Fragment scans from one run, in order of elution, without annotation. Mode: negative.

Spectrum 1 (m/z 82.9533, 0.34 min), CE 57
strong (>30%): 82.9532
medium (5-30%): 66.9583
weak (<5%): 50.9631

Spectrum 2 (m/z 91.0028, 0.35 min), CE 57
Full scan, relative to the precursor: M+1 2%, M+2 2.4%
strong (>30%): 74.6670 77.6523

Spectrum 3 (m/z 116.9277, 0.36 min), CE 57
strong (>30%): 99.9249 116.9277
weak (<5%): 57.0605 73.0288 85.9955 100.9249

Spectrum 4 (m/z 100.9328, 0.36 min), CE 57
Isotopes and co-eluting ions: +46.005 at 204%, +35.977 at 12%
strong (>30%): 64.4313 67.2300 85.2547 96.6724 100.9327

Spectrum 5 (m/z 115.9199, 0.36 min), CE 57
strong (>30%): 99.9249 115.9198
weak (<5%): 74.9591

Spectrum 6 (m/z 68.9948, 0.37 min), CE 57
strong (>30%): 68.9948
weak (<5%): 50.6788 52.5645 58.6987 60.3331 62.5622

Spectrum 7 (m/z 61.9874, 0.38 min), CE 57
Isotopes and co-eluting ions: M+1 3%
strong (>30%): 61.9874
weak (<5%): 52.7875 57.0539

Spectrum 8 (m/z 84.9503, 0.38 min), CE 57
strong (>30%): 84.9503
medium (5-30%): 68.9554
weak (<5%): 60.0672

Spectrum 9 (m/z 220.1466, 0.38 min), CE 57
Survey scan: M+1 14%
strong (>30%): 220.1470
medium (5-30%): 71.1040 118.9467 148.0524 205.1225

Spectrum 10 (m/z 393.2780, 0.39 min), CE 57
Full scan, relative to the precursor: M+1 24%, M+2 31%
strong (>30%): 50.1126 66.0156 68.7730 78.5838 88.5662 109.9673 118.4723

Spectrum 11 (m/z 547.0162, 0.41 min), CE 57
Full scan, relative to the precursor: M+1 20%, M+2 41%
strong (>30%): 57.3310 59.4491 94.8922 98.4258 139.9016 156.9601 302.5634

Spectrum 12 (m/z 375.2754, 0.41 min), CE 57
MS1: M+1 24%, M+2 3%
strong (>30%): 82.5473 302.5658

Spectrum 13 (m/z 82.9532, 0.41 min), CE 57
strong (>30%): 82.9532
medium (5-30%): 66.9583

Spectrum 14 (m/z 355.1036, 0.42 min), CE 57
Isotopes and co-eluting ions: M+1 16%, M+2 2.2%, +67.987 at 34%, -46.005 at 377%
strong (>30%): 55.5576 73.5636 73.6096 87.2787 118.4734 135.7622 147.3230 163.4444 218.0572 239.9557 280.6243 309.0985 321.4870

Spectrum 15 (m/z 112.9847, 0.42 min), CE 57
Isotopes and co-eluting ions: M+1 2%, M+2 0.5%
strong (>30%): 68.9948
weak (<5%): 112.9850

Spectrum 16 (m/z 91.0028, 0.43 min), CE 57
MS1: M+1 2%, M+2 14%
strong (>30%): 54.2688 83.4091

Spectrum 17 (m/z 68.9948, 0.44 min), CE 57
strong (>30%): 68.9948
weak (<5%): 60.9504 63.0662 66.5276

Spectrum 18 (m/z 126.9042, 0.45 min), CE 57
strong (>30%): 79.9565 80.9643 126.9042
weak (<5%): 63.9615

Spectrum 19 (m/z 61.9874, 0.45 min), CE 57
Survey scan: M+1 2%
strong (>30%): 61.9874

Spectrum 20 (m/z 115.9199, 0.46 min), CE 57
strong (>30%): 99.9248 115.9199
medium (5-30%): 66.5788

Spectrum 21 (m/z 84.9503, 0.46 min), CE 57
strong (>30%): 84.9503
medium (5-30%): 68.9553
weak (<5%): 52.9602 62.9637 69.0525

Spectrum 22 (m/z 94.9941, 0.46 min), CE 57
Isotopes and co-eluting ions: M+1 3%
strong (>30%): 94.9941
medium (5-30%): 51.0329 62.9408 67.0291 73.0172 74.9938 76.9693

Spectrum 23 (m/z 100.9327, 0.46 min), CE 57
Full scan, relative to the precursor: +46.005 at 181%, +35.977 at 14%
strong (>30%): 51.2719 70.5732 100.9331

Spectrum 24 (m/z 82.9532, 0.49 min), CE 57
strong (>30%): 82.9532
medium (5-30%): 66.9583

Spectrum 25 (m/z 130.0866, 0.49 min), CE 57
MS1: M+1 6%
strong (>30%): 130.0866
weak (<5%): 58.5311 67.1176 74.7821 89.6323 115.7173

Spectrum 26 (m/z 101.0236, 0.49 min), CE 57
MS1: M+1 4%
strong (>30%): 57.0336 101.0233

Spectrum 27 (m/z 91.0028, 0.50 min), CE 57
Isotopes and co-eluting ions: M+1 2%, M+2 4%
strong (>30%): 54.1355 80.6679

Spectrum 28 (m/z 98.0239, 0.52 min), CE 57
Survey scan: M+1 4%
strong (>30%): 98.0238
medium (5-30%): 52.2617 59.1333 76.5387 82.4398

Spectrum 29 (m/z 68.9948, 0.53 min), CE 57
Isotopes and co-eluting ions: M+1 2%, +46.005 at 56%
strong (>30%): 68.9949
weak (<5%): 56.2571 56.9539

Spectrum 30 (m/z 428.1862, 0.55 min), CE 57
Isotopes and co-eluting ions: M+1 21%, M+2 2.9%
strong (>30%): 200.0376 227.1390 428.1841
medium (5-30%): 130.0869 170.1134

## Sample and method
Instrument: Thermo Q Exactive HF hybrid Orbitrap
Run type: pooled QC
Sample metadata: factor: Pool; sample source: bacterial growth media; material: Media; chromatography: HILIC; ACQUITY UPLC BEH Amide (150 x 2.1mm,1.7um)
Title: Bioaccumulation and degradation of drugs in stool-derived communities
